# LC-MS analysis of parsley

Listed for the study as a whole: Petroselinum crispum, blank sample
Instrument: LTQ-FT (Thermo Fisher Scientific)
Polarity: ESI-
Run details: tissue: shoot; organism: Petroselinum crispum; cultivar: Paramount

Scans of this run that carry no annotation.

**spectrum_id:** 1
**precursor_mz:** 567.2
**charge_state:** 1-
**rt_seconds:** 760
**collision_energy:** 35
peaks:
325.1 (7), 407.2 (4), 503.3 (6), 505.2 (100)

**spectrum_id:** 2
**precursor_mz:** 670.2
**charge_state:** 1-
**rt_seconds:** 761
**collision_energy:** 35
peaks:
353.0 (100), 444.1 (67), 504.1 (73), 649.7 (47)

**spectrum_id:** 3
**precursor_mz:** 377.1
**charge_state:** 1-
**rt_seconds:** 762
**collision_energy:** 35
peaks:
113.3 (16), 151.3 (43), 179.2 (69), 181.0 (16)
262.5 (43), 263.1 (23), 301.2 (36), 317.4 (100)
323.3 (35), 330.9 (28), 341.2 (93), 359.2 (69)

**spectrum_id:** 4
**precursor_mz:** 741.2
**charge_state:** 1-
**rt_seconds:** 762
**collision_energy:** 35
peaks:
237.1 (100)

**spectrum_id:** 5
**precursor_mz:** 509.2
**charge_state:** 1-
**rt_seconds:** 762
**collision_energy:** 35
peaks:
165.0 (100)

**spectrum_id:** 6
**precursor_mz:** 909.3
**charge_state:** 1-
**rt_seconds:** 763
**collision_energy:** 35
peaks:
879.3 (100)

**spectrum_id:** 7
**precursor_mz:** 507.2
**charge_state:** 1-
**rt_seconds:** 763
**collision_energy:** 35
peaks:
162.8 (5), 165.0 (100)

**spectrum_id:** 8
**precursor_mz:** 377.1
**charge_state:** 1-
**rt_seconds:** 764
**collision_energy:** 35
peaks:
160.9 (7), 178.9 (63), 221.2 (10), 262.8 (100)
281.0 (11), 311.3 (6), 313.1 (12), 322.4 (7)
333.7 (5), 341.1 (19), 359.2 (9)

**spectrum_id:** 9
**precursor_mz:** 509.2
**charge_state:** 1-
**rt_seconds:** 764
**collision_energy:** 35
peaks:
165.0 (100)

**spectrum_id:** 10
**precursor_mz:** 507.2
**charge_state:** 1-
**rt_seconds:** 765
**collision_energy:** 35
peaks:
165.0 (100), 488.7 (5)

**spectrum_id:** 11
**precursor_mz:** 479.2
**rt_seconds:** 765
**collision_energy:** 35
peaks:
135.0 (13), 165.1 (100), 343.1 (4)

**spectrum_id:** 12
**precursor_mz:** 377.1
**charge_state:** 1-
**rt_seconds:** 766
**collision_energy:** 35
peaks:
179.1 (44), 247.2 (8), 262.8 (100), 286.9 (12)
322.9 (30), 333.3 (9), 341.0 (95), 341.7 (7)
359.3 (18)

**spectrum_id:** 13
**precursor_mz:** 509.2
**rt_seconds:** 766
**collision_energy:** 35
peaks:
164.9 (100)

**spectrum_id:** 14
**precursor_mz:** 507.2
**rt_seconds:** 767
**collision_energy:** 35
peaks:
165.1 (100), 192.3 (9), 421.2 (19)

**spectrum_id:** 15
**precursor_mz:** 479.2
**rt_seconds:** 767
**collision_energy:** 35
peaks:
135.0 (19), 147.1 (6), 165.0 (100), 343.2 (5)

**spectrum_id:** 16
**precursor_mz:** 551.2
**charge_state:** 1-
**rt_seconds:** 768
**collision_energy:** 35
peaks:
207.1 (100), 237.1 (27), 325.0 (6), 504.3 (4)
505.3 (9)

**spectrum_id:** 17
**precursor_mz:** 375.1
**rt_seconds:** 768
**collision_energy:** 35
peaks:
149.1 (29), 194.8 (43), 356.8 (100)

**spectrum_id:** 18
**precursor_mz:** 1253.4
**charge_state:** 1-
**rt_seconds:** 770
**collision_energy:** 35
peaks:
454.9 (12), 545.2 (57), 677.2 (100), 718.9 (6)
736.9 (7)

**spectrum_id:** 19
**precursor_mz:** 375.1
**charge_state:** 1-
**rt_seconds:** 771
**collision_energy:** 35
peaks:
213.2 (100), 344.8 (95)

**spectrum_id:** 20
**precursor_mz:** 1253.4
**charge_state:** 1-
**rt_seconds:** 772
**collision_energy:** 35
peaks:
455.0 (9), 545.2 (63), 677.1 (100), 718.9 (6)
736.5 (4)

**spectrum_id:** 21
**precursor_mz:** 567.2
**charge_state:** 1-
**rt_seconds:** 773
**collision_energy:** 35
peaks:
325.0 (29), 405.2 (4), 503.3 (100)

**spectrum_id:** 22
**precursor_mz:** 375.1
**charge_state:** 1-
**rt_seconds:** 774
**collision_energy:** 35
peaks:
251.2 (100), 311.1 (30), 315.1 (56), 355.9 (73)

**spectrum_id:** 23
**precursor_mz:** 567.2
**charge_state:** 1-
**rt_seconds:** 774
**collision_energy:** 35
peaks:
325.0 (44), 405.1 (6), 503.3 (100)

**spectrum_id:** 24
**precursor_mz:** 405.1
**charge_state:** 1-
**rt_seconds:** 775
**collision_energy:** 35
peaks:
245.1 (16), 343.1 (69), 364.1 (22), 365.4 (10)
371.2 (54), 389.0 (100), 392.4 (12)

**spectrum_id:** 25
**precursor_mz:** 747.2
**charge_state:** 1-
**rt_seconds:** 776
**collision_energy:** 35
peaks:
225.0 (20), 403.4 (12), 404.3 (23), 521.4 (20)
627.2 (26), 649.3 (20), 675.4 (34), 703.4 (100)

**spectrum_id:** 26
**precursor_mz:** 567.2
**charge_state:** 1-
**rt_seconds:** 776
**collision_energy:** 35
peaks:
325.1 (36), 405.3 (4), 503.3 (100)

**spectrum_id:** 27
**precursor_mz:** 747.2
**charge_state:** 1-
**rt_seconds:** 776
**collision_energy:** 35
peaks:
352.9 (69), 466.0 (100), 556.1 (28), 704.7 (43)

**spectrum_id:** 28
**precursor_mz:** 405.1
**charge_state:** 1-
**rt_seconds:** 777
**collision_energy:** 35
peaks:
391.3 (100)

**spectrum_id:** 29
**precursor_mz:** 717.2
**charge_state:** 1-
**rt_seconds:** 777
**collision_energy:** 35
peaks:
495.0 (100)

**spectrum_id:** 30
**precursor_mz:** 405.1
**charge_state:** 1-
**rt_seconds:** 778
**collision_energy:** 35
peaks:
225.3 (41), 242.9 (91), 341.3 (100), 345.3 (30)

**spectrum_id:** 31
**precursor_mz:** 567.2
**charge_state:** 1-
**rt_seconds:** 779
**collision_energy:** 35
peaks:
325.1 (51), 404.9 (15), 503.2 (100)

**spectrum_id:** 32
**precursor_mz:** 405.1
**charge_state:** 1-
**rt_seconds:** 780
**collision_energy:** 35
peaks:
341.2 (100)

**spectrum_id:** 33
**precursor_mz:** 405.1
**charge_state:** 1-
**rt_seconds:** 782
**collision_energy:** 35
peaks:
243.1 (34), 341.1 (100)

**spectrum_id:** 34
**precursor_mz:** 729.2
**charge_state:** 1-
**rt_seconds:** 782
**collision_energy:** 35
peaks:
383.2 (100)

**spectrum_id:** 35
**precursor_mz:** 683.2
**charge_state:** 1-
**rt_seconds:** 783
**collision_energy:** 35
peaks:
341.1 (100)

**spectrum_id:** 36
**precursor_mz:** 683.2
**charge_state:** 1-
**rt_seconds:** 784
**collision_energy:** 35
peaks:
341.1 (100)

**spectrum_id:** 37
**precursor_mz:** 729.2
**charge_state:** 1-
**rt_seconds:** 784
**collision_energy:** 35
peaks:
481.0 (100)

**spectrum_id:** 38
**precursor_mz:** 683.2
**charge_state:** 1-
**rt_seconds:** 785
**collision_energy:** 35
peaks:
341.1 (100)

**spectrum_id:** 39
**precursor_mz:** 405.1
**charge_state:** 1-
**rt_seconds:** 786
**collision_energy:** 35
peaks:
243.0 (75), 342.2 (100)

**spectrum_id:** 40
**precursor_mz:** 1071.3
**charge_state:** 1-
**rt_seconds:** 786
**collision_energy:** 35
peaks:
918.7 (100)

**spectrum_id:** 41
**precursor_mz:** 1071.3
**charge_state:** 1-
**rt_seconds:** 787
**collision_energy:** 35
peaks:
760.1 (100)

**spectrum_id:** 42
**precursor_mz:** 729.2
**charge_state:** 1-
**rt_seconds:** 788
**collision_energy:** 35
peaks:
711.9 (100)

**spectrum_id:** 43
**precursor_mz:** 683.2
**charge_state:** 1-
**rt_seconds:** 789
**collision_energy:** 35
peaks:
341.1 (100), 342.2 (62)

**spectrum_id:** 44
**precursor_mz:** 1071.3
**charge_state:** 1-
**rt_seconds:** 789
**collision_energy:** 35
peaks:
940.1 (64), 1052.1 (100)

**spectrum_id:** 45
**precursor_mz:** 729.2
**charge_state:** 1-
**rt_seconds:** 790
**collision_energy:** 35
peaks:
711.9 (100)

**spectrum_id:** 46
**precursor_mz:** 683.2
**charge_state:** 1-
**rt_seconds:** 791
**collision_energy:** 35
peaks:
341.1 (100), 342.1 (82)

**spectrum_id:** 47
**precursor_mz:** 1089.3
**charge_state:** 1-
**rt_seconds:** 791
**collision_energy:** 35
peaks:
1045.8 (100)

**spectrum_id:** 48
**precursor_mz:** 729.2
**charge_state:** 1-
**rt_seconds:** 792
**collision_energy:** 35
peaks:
464.9 (65), 520.2 (100)

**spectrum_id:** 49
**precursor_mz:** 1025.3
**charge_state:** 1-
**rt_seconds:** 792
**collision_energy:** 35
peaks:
327.2 (100)

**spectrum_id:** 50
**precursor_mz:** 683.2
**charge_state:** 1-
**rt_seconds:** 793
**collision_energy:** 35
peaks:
341.1 (100), 342.1 (72)

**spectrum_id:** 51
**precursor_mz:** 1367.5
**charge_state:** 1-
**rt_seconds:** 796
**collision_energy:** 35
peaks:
1206.9 (100)

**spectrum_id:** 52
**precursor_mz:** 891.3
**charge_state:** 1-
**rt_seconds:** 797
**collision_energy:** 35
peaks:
323.1 (93), 545.3 (100), 605.0 (16), 872.1 (19)

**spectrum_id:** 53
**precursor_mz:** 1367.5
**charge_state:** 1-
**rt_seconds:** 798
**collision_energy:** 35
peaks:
1107.1 (37), 1207.1 (100)

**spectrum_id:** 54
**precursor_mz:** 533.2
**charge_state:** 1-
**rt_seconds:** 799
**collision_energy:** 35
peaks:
191.0 (100)

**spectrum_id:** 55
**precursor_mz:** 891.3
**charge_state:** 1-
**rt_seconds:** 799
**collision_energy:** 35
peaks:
323.3 (100), 340.8 (42), 383.1 (18), 385.3 (94)
485.2 (27), 586.9 (29), 587.5 (40), 665.3 (55)

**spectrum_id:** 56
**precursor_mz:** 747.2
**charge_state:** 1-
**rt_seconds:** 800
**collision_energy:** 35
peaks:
407.5 (100), 443.1 (48), 557.2 (79), 569.2 (53)
663.2 (79), 704.8 (84)

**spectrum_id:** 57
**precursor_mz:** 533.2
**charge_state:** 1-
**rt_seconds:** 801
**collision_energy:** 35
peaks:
191.0 (100)

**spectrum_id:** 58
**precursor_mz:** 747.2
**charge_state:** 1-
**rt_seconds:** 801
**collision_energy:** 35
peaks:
556.5 (100)

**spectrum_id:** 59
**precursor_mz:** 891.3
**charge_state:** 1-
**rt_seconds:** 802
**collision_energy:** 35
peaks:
323.3 (65), 502.7 (16), 545.1 (63), 665.2 (18)
707.4 (100), 827.2 (45)

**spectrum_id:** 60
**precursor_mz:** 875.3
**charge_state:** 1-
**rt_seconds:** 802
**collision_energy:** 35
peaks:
773.0 (100)
